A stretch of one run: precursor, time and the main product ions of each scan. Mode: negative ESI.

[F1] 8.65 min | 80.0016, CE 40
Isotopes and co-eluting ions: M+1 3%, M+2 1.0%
<peaks>
80.002,"100"
</peaks>

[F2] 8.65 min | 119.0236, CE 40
<peaks>
58.015,"6"
60.975,"8"
61.988,"22"
65.014,"8"
66.010,"62"
76.970,"100"
86.953,"7"
92.013,"23"
93.021,"18"
94.981,"24"
101.007,"13"
</peaks>

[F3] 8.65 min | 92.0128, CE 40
<peaks>
50.988,"20"
65.015,"100"
66.010,"76"
74.957,"16"
</peaks>

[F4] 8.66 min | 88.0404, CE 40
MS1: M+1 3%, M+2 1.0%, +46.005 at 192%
<peaks>
55.772,"7"
59.596,"8"
62.428,"7"
88.040,"100"
</peaks>

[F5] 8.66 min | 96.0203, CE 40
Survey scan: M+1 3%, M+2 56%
<peaks>
52.911,"2"
53.095,"2"
66.264,"2"
70.358,"2"
73.370,"2"
74.697,"2"
96.020,"100"
</peaks>

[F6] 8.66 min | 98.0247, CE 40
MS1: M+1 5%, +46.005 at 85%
<peaks>
51.243,"6"
51.491,"6"
61.329,"9"
63.816,"6"
63.965,"7"
71.829,"6"
75.733,"6"
98.025,"100"
</peaks>

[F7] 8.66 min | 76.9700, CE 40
<peaks>
70.020,"16"
76.970,"100"
</peaks>

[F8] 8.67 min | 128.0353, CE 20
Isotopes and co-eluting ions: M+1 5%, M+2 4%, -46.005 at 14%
<peaks>
99.994,"5"
128.035,"100"
</peaks>

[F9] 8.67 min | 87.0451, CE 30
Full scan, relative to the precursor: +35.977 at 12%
<peaks>
82.975,"29"
87.045,"100"
</peaks>

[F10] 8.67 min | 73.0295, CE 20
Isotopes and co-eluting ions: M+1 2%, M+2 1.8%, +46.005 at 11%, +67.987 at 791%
<peaks>
55.371,"99"
64.458,"100"
</peaks>

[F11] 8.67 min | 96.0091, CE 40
<peaks>
52.148,"9"
79.100,"8"
82.351,"8"
96.009,"100"
</peaks>

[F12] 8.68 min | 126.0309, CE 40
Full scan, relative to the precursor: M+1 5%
<peaks>
61.934,"28"
88.996,"23"
126.031,"100"
</peaks>

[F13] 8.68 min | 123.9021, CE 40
<peaks>
56.090,"13"
75.669,"13"
79.957,"27"
123.902,"100"
</peaks>

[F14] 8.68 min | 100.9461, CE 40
<peaks>
50.429,"11"
95.484,"13"
100.946,"100"
</peaks>

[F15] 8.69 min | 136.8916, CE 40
<peaks>
118.056,"12"
136.892,"100"
</peaks>

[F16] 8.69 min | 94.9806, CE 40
<peaks>
55.550,"7"
73.233,"7"
76.674,"7"
76.970,"76"
83.665,"8"
94.981,"100"
</peaks>

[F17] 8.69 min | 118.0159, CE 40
<peaks>
53.031,"4"
57.984,"4"
66.010,"5"
72.018,"4"
90.010,"34"
100.926,"12"
118.016,"100"
</peaks>

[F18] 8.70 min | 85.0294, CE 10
<peaks>
57.994,"41"
68.954,"14"
85.030,"100"
</peaks>

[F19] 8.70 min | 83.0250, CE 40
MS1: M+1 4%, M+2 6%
<peaks>
68.002,"6"
83.025,"100"
</peaks>

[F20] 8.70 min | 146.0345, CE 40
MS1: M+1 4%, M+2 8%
<peaks>
61.988,"100"
66.010,"24"
92.013,"4"
103.861,"2"
118.016,"7"
119.024,"7"
146.036,"17"
</peaks>

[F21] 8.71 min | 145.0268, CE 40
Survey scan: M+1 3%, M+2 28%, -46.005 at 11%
<peaks>
61.988,"32"
66.010,"42"
145.027,"100"
</peaks>

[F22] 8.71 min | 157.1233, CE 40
<peaks>
53.092,"19"
157.123,"100"
</peaks>

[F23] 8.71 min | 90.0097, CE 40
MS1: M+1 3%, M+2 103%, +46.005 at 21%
<peaks>
50.614,"15"
64.624,"15"
90.010,"100"
</peaks>

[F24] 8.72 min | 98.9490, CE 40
<peaks>
55.360,"3"
59.014,"25"
98.949,"100"
</peaks>

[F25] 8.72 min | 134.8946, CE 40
<peaks>
66.010,"84"
66.885,"4"
92.026,"11"
93.021,"37"
99.926,"5"
108.032,"50"
110.955,"4"
134.895,"100"
</peaks>

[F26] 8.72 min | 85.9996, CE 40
<peaks>
63.620,"21"
64.761,"22"
83.477,"24"
86.000,"100"
</peaks>

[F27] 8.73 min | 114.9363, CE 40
<peaks>
73.264,"7"
74.692,"8"
97.931,"8"
98.286,"6"
105.562,"7"
114.936,"100"
</peaks>

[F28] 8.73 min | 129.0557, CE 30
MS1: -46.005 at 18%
<peaks>
100.520,"82"
129.056,"100"
</peaks>

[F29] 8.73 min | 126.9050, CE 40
<peaks>
57.642,"2"
61.988,"10"
87.214,"2"
92.132,"2"
96.476,"2"
126.905,"100"
</peaks>

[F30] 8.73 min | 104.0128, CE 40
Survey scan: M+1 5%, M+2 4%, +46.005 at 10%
<peaks>
56.261,"6"
104.013,"100"
</peaks>

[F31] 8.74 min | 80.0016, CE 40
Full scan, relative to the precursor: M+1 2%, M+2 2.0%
<peaks>
58.263,"2"
72.317,"2"
75.827,"2"
80.002,"100"
</peaks>

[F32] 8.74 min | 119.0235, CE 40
<peaks>
50.004,"9"
61.989,"33"
65.014,"9"
66.010,"83"
66.894,"8"
76.970,"100"
92.013,"17"
93.021,"24"
94.981,"26"
101.007,"12"
</peaks>

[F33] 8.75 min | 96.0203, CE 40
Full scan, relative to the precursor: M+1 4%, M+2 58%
<peaks>
52.985,"2"
64.093,"2"
68.899,"2"
96.020,"100"
</peaks>

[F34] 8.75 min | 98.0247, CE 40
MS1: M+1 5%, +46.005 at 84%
<peaks>
53.060,"6"
56.838,"5"
74.479,"5"
95.867,"6"
98.025,"100"
</peaks>

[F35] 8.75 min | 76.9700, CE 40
<peaks>
76.970,"100"
</peaks>

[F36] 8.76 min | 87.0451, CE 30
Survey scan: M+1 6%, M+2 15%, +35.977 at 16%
<peaks>
52.184,"24"
74.170,"27"
87.045,"100"
</peaks>

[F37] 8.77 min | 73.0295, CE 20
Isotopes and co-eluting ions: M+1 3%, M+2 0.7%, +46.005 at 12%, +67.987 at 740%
<peaks>
52.606,"100"
</peaks>

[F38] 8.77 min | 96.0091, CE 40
<peaks>
96.009,"27"
96.021,"100"
</peaks>

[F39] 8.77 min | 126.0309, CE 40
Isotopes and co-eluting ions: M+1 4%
<peaks>
73.060,"34"
89.951,"40"
110.907,"32"
126.031,"100"
</peaks>

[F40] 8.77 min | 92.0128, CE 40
<peaks>
55.436,"26"
64.355,"27"
65.015,"82"
66.010,"100"
74.545,"22"
82.627,"26"
</peaks>

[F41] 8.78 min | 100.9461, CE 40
<peaks>
57.631,"8"
100.946,"100"
</peaks>

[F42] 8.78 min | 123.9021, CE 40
<peaks>
55.984,"16"
79.958,"36"
88.874,"14"
123.902,"100"
</peaks>

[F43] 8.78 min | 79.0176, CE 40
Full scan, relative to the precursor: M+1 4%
<peaks>
52.623,"8"
56.079,"10"
63.997,"10"
79.018,"100"
</peaks>

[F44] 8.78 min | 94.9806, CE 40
<peaks>
76.970,"100"
94.981,"81"
</peaks>

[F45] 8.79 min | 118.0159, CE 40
<peaks>
64.007,"5"
66.010,"9"
73.100,"4"
90.010,"31"
100.926,"11"
118.016,"100"
</peaks>

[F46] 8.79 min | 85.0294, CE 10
<peaks>
57.993,"57"
85.030,"100"
</peaks>

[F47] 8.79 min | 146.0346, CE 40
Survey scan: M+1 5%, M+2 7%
<peaks>
50.997,"1"
61.988,"100"
66.010,"22"
92.013,"5"
118.016,"5"
119.024,"6"
146.036,"16"
</peaks>

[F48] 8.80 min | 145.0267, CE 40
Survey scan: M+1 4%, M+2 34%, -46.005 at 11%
<peaks>
61.988,"5"
66.010,"18"
71.050,"4"
145.027,"100"
</peaks>

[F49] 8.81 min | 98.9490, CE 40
<peaks>
50.437,"3"
50.639,"3"
53.542,"4"
59.014,"22"
98.949,"100"
</peaks>

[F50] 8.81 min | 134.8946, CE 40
<peaks>
65.015,"5"
66.010,"78"
69.948,"4"
80.931,"4"
92.026,"11"
93.021,"30"
108.032,"40"
134.895,"100"
</peaks>

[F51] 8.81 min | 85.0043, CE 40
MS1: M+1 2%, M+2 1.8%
<peaks>
78.936,"100"
</peaks>

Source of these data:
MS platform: Thermo Orbitrap Exploris 120
Preparation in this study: 25 mg colon homogenized in 80% methanol, extracted at -20°C, dried, reconstituted; HILIC (Atlantis BEH Z-HILIC) LC-MS on Orbitrap Exploris 120, negative ESI, m/z 70-1050; pooled QC.
Sample: method: QC scan range m/z 70-160; run type: pooled QC; material: Colon; chromatography: HILIC; Atlantis Premier BEH Z-HILIC Column (2.1 × 100 mm, 1.7 μm)
Study: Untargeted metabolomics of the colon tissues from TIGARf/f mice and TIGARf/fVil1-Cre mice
